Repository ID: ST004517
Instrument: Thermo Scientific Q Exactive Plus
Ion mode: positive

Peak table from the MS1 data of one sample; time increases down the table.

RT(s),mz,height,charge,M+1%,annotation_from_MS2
50,151.061,6.5e6,-,-,
50,104.053,6.2e6,-,-,
50,217.129,6.1e6,-,-,
50,95.060,5.9e6,-,-,
50,250.128,5.7e6,-,-,
50,233.149,5.5e6,-,-,
50,224.128,5.0e6,-,-,
50,147.044,5.0e6,-,-,
50,218.102,4.9e6,-,-,
50,190.107,4.8e6,-,-,
50,219.134,4.7e6,-,-,
50,248.112,4.7e6,-,-,
50,244.129,4.6e6,-,-,
51,86.096,3.2e7,-,-,
51,124.039,1.4e7,1,6,
51,113.034,1.3e7,-,-,
51,215.139,1.0e7,-,-,Valylproline; C10H18N2O3 [M+H]+
51,247.128,7.7e6,-,-,
51,190.071,5.0e6,-,-,
51,294.118,4.9e6,-,-,
54,132.102,4.1e8,1,0,
54,86.096,1.2e8,1,6,
54,133.105,2.7e7,1,3,
60,166.086,1.5e7,1,9,C9H12NO2+
60,120.081,7.9e6,1,8,
76,150.058,1.9e8,1,5,
76,118.086,1.4e8,1,5,
76,124.039,1.1e8,1,6,
76,137.045,1.1e8,1,5,
76,130.086,1.0e8,1,6,
76,153.040,5.6e7,1,5,
76,229.154,5.4e7,1,11,
76,133.031,5.4e7,1,5,C5H9O2S+
76,145.133,5.3e7,1,7,
76,141.066,3.1e7,-,-,
76,160.133,2.4e7,-,-,
76,204.086,2.2e7,1,7,
76,217.118,2.2e7,1,9,H-thr-pro-oh; C9H16N2O4 [M+H]+
76,113.034,2.2e7,1,4,
76,187.107,1.8e7,1,9,
76,162.058,1.5e7,1,5,
76,84.081,1.3e7,1,5,
76,104.053,1.2e7,-,-,
76,123.055,8.9e6,1,7,
76,131.034,8.2e6,-,-,
76,231.097,7.1e6,1,9,
76,116.070,6.4e6,1,3,
76,245.113,6.3e6,1,8,
76,227.102,5.9e6,1,10,
76,212.139,4.9e6,1,12,C10H18N3O2+
76,128.107,4.6e6,-,-,
78,130.050,6.1e6,1,5,
78,166.086,8.7e6,1,11,C9H11NO2 [M+H]+
78,190.071,8.7e6,1,8,N-acetyl-dl-glutamic acid; C7H11NO5 [M+H]+
79,120.081,4.5e6,1,9,
80,182.081,1.2e8,1,10,
80,165.054,2.1e7,1,9,
80,136.075,1.9e7,1,8,C8H10NO+
80,123.044,6.9e6,1,7,
83,159.149,1.6e7,1,9,C8H19N2O+
87,86.096,9.0e7,1,0,C5H12N+
87,294.118,6.4e6,1,11,
88,86.096,1.1e8,1,0,
88,121.065,2.3e7,1,9,
88,138.091,7.1e6,1,9,C8H12NO+
88,87.100,6.2e6,1,3,
89,175.107,5.6e6,1,6,
92,86.060,5.4e6,1,5,
96,132.102,3.4e8,1,0,
96,86.096,7.8e7,-,-,
96,133.105,2.3e7,1,2,
96,152.056,6.2e6,1,5,
97,137.046,1.2e7,-,-,
100,137.046,1.4e7,1,6,
105,140.034,5.4e6,1,6,
108,88.076,5.6e6,-,-,C4H10NO+
109,151.096,4.6e6,1,6,
109,88.076,1.0e7,-,-,
114,88.076,2.9e7,-,-,
114,100.075,4.9e6,-,-,
116,88.076,3.9e7,-,-,
121,88.076,5.4e7,-,-,
124,88.076,5.3e7,1,0,
124,100.075,8.4e6,-,-,
133,100.075,1.8e7,-,-,
140,101.079,1.1e7,-,-,
143,100.075,2.7e8,-,-,
145,101.079,1.9e7,-,-,
149,100.075,3.5e8,-,-,
151,100.075,4.0e8,-,-,
151,166.086,6.1e7,-,-,
154,100.075,5.3e8,1,6,
154,120.080,4.8e7,-,-,
155,199.144,1.5e7,1,10,C10H19N2O2+
155,100.075,5.3e8,1,6,
159,166.086,1.5e8,1,10,
159,120.081,8.2e7,1,8,
159,103.054,5.6e6,1,9,
169,114.091,6.0e6,-,-,
179,100.076,2.1e7,-,-,
181,114.091,6.7e6,-,-,
187,114.091,7.2e6,-,-,
190,100.076,1.2e7,-,-,
193,114.091,7.7e6,-,-,
200,195.122,1.2e7,1,8,
201,220.118,1.5e7,1,10,pantothenic acid; C9H17NO5 [M+H]+
201,240.180,1.0e7,1,10,
201,114.091,8.2e6,-,-,
204,100.076,8.8e6,-,-,
206,114.091,8.9e6,-,-,
209,114.091,9.3e6,-,-,
212,114.091,9.7e6,-,-,
216,100.076,8.0e6,-,-,
221,100.076,7.1e6,-,-,
224,114.091,1.2e7,-,-,
229,208.060,1.1e7,1,11,C10H10NO4+
233,100.076,5.8e6,-,-,
238,114.091,1.6e7,-,-,
240,100.076,5.6e6,-,-,
242,187.144,9.5e6,1,9,
250,114.091,2.0e7,-,-,
253,100.076,5.1e6,-,-,
256,100.076,4.9e6,-,-,
258,114.091,2.1e7,-,-,
264,100.076,4.8e6,-,-,
267,239.149,4.7e7,1,11,
267,284.206,2.5e7,1,12,
267,256.175,1.5e7,1,10,C10H22O6 [M+NH4]+
269,205.097,6.4e7,1,12,
269,188.070,4.0e7,1,12,
271,114.091,2.5e7,1,6,
272,298.186,7.9e6,1,13,
272,253.128,5.5e6,1,10,
273,229.155,2.0e7,1,12,
291,211.108,1.5e7,1,11,C10H15N2O3+
296,314.181,5.5e6,1,13,
302,328.233,2.0e7,1,15,
302,300.201,4.9e7,1,13,
302,283.175,2.8e7,1,12,
304,114.091,3.9e7,-,-,
304,144.081,8.4e6,1,10,C10H10N+
307,114.091,4.1e7,1,0,
307,314.181,8.9e6,1,13,
307,342.212,6.4e6,1,15,
316,114.091,4.4e7,1,6,
317,208.060,1.3e7,1,11,C10H10NO4+
322,130.159,1.1e7,1,8,
329,344.228,5.8e7,1,16,
329,327.201,1.6e7,1,14,
329,372.259,1.0e7,1,18,
334,270.150,4.9e6,1,13,
335,358.207,1.0e7,1,16,
339,231.113,6.4e6,1,14,
345,114.091,2.0e7,-,-,
352,388.254,5.6e7,1,18,C16H34O9 [M+NH4]+
352,371.227,1.1e7,1,17,
352,416.285,8.5e6,1,20,
356,114.091,1.8e7,-,-,
359,402.233,9.9e6,1,17,
359,269.175,7.0e6,1,16,
360,114.091,1.7e7,-,-,
364,114.091,1.7e7,-,-,
364,328.196,8.7e6,1,14,C13H30NO8+
367,162.055,5.8e6,1,9,
371,432.280,5.3e7,1,20,
371,460.311,6.4e6,1,22,
372,415.253,8.8e6,1,20,
379,446.259,8.3e6,1,20,
380,192.065,7.9e6,1,11,
380,146.060,5.0e6,1,9,
390,476.306,4.8e7,1,22,
390,372.223,9.6e6,1,15,
390,459.279,7.6e6,1,22,
390,504.337,5.0e6,1,25,
395,114.091,1.4e7,-,-,
397,490.285,7.0e6,1,22,
400,114.091,1.3e7,-,-,
406,520.332,4.0e7,1,25,undecaethylene glycol; C22H46O12 [M+NH4]+
406,503.305,7.1e6,1,24,
412,416.248,9.4e6,1,18,
414,534.311,6.8e6,1,24,
421,564.358,3.7e7,1,27,
421,547.331,5.8e6,1,28,
428,578.337,5.8e6,1,26,
431,114.091,1.2e7,-,-,
431,460.275,9.0e6,1,22,C19H42NO11+
434,608.384,3.1e7,1,29,C26H58NO14+
434,296.183,6.5e6,2,27,
434,304.696,4.7e6,2,29,
441,622.364,4.8e6,1,29,
445,206.081,9.2e6,1,12,Indolelactic acid; C11H11NO3 [M+H]+
447,335.222,1.9e7,2,31,
447,652.410,1.9e7,1,32,C28H62NO15+
447,326.709,1.4e7,2,30,
447,318.196,1.1e7,2,31,
448,504.301,7.4e6,1,23,
451,114.091,1.1e7,-,-,
458,357.235,3.2e7,2,34,
458,348.722,2.1e7,2,33,
458,340.209,1.4e7,2,34,
